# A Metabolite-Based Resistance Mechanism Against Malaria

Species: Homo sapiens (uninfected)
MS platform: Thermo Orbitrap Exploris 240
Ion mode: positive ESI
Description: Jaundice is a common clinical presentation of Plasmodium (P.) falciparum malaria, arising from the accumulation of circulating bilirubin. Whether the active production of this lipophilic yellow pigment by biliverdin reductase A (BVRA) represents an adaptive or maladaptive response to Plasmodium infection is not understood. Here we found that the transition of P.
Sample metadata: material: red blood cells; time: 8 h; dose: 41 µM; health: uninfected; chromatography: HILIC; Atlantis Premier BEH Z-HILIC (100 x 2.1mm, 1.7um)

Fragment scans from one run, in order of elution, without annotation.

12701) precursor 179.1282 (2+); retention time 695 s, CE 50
         M/Z         Int.
     56.0495           10
     57.1141            8
     57.9154            9
     67.0543           22
     70.0652           37
     71.8593           12
     82.6657           10
     84.0806          100
     92.0788           12
    102.8089            9
    144.2576           11
    147.6131           18
    152.0710           36
    179.1287           42
    183.1501           15
    190.2865           11
    225.9576           10
    228.1710           43
    229.1551           33
    338.0865           11
    354.9680            9

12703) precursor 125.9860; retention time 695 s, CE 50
         M/Z         Int.
     55.3111           23
     58.5165           21
     78.0494           20
    108.0444          100

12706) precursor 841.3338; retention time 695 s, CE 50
         M/Z         Int.
    401.0602           99
    411.1245           90
    426.6845           81
    440.0817           86
    478.3535           83
    498.9503           77
    543.0153           97
    567.6298           81
    567.7519           72
    572.3427           70
    608.7615          100
    698.9617           86
    707.4413           81
    741.5571           94
    747.7468           77
    822.7521           90

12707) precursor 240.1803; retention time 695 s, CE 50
         M/Z         Int.
     58.0651          100
     94.2234           94
     96.6409           99

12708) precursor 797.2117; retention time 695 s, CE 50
         M/Z         Int.
     84.0806           47
     86.0961           30
    110.0713          100
    129.1023           30
    561.9885           30

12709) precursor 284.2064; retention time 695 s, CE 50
         M/Z         Int.
     62.8836           71
     88.0628          100
    109.9748           77
    207.7945           74

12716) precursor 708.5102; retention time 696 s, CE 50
         M/Z         Int.
     96.8818           38
    327.0779           88
    383.1429           45
    402.1406           36
    423.9883           40
    495.2676          100
    522.7020           42
    646.8571           39

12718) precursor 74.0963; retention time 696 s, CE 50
         M/Z         Int.
     46.0651           11
     74.0964          100

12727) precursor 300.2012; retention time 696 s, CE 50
         M/Z         Int.
     86.7906          100
    104.8535           90

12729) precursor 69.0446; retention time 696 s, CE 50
         M/Z         Int.
     41.1119           13
     57.9595           14
     69.0446          100

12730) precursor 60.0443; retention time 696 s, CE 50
         M/Z         Int.
     42.0339            2
     43.0178           36
     60.0443          100

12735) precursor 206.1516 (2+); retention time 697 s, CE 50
         M/Z         Int.
     58.0651           29
     59.0729            2
     60.0807            8
     69.0335            1
     70.0651           14
     72.0806            1
     81.0336            1
     84.0807           29
     85.0649            1
     98.0967            2
    128.1072            3
    130.0860            2
    138.0910            5
    143.1539            2
    144.1388            1
    183.1484            3
    184.1564            5
    195.1488            1
    206.1518          100
    240.1696            1
    241.1544           11

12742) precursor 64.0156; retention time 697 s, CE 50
         M/Z         Int.
     40.1425           91
     46.8372          100
     55.1654           95

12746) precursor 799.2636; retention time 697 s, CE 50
         M/Z         Int.
    109.6023           70
    109.6135           72
    110.0716          100
    202.0143           89
    376.1743           83

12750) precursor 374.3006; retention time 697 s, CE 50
         M/Z         Int.
     69.0391           89
    103.8803          100
    114.9907           86
    116.0853           89
    207.1640          100

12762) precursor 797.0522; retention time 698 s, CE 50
         M/Z         Int.
    726.5797          100
    769.3660           88

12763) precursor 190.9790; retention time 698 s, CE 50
         M/Z         Int.
     63.4434           77
     65.2726           75
    105.9631          100
    106.3713           77

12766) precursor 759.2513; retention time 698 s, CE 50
         M/Z         Int.
     84.0981          100
     94.9742           81

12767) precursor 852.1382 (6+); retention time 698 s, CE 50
         M/Z         Int.
    455.3580           81
    519.5476           73
    674.2781           90
    792.4393           75
   1631.0137           89
   3130.0024          100

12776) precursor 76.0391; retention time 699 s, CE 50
         M/Z         Int.
     47.7529           69
     48.2504           82
     64.7229           69
     76.0395          100

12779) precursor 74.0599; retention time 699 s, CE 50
         M/Z         Int.
     46.0651          100
     74.0603            7

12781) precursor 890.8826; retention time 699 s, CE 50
         M/Z         Int.
    410.0439           86
    802.8982           89
    871.2355          100

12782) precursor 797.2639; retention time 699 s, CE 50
         M/Z         Int.
     84.0806           85
     86.0960           48
    110.0715          100
    129.1029           49

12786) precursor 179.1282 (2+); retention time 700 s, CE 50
         M/Z         Int.
     58.0651            9
     59.0731            6
     60.0809           12
     67.0541           24
     70.0651           39
     84.0807          100
     85.0648           14
     85.0842            4
     92.0783           18
     96.0810           10
    124.0757           11
    125.0837            4
    142.0859            7
    147.6125           30
    152.0704           32
    169.0970           11
    170.1217            5
    179.1283           48
    183.1487           14
    228.1703           42
    229.1536           33
    340.2228           12

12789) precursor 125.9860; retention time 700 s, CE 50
         M/Z         Int.
     61.9210           34
     84.9597           35
    108.0445          100

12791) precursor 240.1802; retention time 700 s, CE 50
         M/Z         Int.
     57.4574           83
     86.3874          100
     92.2355           87
    108.6704           86
    128.8867           88
    187.2470           85
    228.4236           83

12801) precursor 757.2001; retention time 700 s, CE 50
         M/Z         Int.
     86.0962           93
    110.0713          100
    146.8124           80
    164.8800           86
    217.9114           98
    471.4676           97
    569.0226           88

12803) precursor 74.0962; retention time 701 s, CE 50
         M/Z         Int.
     46.0651           11
     74.0964          100

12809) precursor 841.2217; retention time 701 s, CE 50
         M/Z         Int.
    841.0453          100
   1887.4420          100

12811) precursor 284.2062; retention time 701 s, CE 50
         M/Z         Int.
     59.4758           89
     65.1766          100
     73.0695           80
     94.4952           91
    135.7815           84
    167.9406           81
    169.4023           84
    173.7379           91

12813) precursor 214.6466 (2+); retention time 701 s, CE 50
         M/Z         Int.
     60.7417           94
     79.9016           84
     86.3646           84
    119.5226           82
    153.6308           81
    188.8448           82
    204.7344           82
    228.1707           85
    272.0495          100
    330.9820           86
    354.2917           92

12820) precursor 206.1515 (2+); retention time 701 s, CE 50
         M/Z         Int.
     58.0651           28
     59.0728            2
     60.0807            7
     69.0334            1
     70.0651           14
     84.0807           28
     98.0783            1
     98.0966            2
    128.1068            2
    130.0862            1
    138.0916            3
    143.1540            1
    144.1383            1
    183.1495            3
    184.1567            6
    195.1487            1
    206.1518          100
    240.1700            1
    241.1544            9

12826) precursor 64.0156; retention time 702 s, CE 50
         M/Z         Int.
     41.2139           87
     41.4209           87
     41.5442           83
     41.5523           79
     42.6738           79
     43.7810           85
     44.5714           93
     45.2042           80
     48.0478           81
     50.8346           87
     50.9463           89
     50.9827           76
     51.6564           87
     51.9843           77
     57.6741           78
     57.8933           89
     58.1370           88
     59.5050           79
     59.8530           86
     61.3814          100
     61.9834           80
     62.0724           88

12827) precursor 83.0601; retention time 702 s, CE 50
         M/Z         Int.
     42.0338          100
     83.0601           30

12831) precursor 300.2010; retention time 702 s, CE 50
         M/Z         Int.
     56.0332           87
     89.0600          100
    199.0420           98
    268.7914           93

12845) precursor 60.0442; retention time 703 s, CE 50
         M/Z         Int.
     42.0337            2
     43.0178           33
     60.0443          100

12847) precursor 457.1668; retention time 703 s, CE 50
         M/Z         Int.
     94.7661          100
    179.7292           82

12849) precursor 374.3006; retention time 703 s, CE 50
         M/Z         Int.
     51.0321           74
     69.0117           72
    313.3084          100

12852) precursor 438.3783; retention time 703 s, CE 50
         M/Z         Int.
     65.7478           85
     74.0723           91
     94.1084           88
    138.2914          100
    139.8454           93
    160.2989           82
    165.4492          100
    232.5700           89

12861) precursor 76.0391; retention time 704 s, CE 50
         M/Z         Int.
     40.8340           76
     44.5975           70
     76.0392          100

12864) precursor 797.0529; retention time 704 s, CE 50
         M/Z         Int.
    427.9874           89
    435.3194          100

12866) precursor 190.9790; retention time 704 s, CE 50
         M/Z         Int.
     43.1185          100
     43.5499           87
     49.0633           89
     78.9361           94
     94.5965           77
    101.2625           85
    133.6953           90

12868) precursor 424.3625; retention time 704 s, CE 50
         M/Z         Int.
     57.8836           90
     91.5304           75
    113.1460           90
    141.1492           87
    193.5930           93
    228.4242          100

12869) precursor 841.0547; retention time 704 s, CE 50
         M/Z         Int.
    841.5024          100
   2641.6570           70
   2934.5593           77

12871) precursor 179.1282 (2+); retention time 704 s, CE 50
         M/Z         Int.
     56.0495            5
     58.0651           11
     59.0729            8
     60.0807           12
     67.0542           22
     70.0651           40
     84.0807          100
     85.0647           20
     92.0781           15
     96.0808            9
     97.0888            5
    124.0757            8
    142.0865            7
    147.6124           23
    152.0705           29
    169.0973           10
    170.1232            5
    179.1285           50
    183.1490           18
    228.1706           42
    229.1539           28
    340.2232           13

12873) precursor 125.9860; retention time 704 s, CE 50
         M/Z         Int.
     84.9595           36
     93.9537           21
    108.0439          100

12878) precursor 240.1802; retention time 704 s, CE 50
         M/Z         Int.
     51.8115           64
     58.0651          100
    105.9619           68
    111.3213           64
    163.4028           65

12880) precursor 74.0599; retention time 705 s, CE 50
         M/Z         Int.
     46.0651          100
     74.0599            6

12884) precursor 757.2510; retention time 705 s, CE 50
         M/Z         Int.
     84.0805          100
    110.0717           91
    147.0821           51

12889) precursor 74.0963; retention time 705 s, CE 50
         M/Z         Int.
     46.0651           11
     74.0964          100

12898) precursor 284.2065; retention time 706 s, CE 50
         M/Z         Int.
     52.4126           54
     60.3164           53
     75.5376           64
     81.0313           68
     94.1157           52
     94.2159           59
    103.9269           57
    198.4808           51
    228.4278          100

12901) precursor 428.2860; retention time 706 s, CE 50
         M/Z         Int.
     70.0652          100
     84.0810           39
    114.0263           33
    136.0620           42
    272.9708           40
    428.2871           79

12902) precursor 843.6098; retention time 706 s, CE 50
         M/Z         Int.
     94.8456           57
    110.0711          100
    185.6896           71
    582.4537           43

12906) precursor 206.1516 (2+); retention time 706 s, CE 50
         M/Z         Int.
     56.0495            1
     58.0650           25
     59.0728            1
     60.0807            8
     67.0542            1
     69.0335            1
     70.0650           15
     81.0334            1
     84.0806           26
     85.0648            1
     98.0783            1
     98.0965            1
    128.1072            3
    130.0862            1
    138.0909            3
    143.1543            1
    183.1494            2
    184.1572            5
    195.1486            2
    206.1518          100
    240.1705            2
    241.1544           10

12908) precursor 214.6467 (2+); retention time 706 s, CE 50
         M/Z         Int.
     50.2301           19
     63.5516           18
     63.7429           18
     67.0543           51
     70.0650           63
     71.8545           21
     84.0808          100
     90.0550           51
    142.8199           18
    147.6130           22
    152.0712           40
    169.0963           20
    170.1866           18
    216.3507           19
    228.1715           44
    272.7494           19
    276.0860           18
    286.4359           18
    294.2172           55
    357.2520           25

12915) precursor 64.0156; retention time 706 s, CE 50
         M/Z         Int.
     62.0473          100

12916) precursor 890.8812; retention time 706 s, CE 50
         M/Z         Int.
    639.2581           87
    846.0223          100

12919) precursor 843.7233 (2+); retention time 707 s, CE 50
         M/Z         Int.
    155.7637           87
    309.9930           86
    371.0077           75
   1407.2780          100

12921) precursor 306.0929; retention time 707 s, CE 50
         M/Z         Int.
     53.3759           90
     54.5171           81
     64.2152           80
     65.6746           95
     94.6916           78
    269.2182           91
    301.2614          100

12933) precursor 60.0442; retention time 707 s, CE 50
         M/Z         Int.
     42.0338            1
     43.0178           39
     60.0443          100

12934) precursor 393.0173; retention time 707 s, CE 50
         M/Z         Int.
     64.9753           36
    124.9372           69
    142.9471          100
    188.8144           41
    256.9815           70
    322.2543           59

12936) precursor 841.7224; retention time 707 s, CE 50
         M/Z         Int.
    110.0713          100
    120.0809           24
    129.1022           19
    548.6762           11

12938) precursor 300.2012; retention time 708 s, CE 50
         M/Z         Int.
    143.8248           76
    176.0041           83
    211.1640           86
    257.1329          100
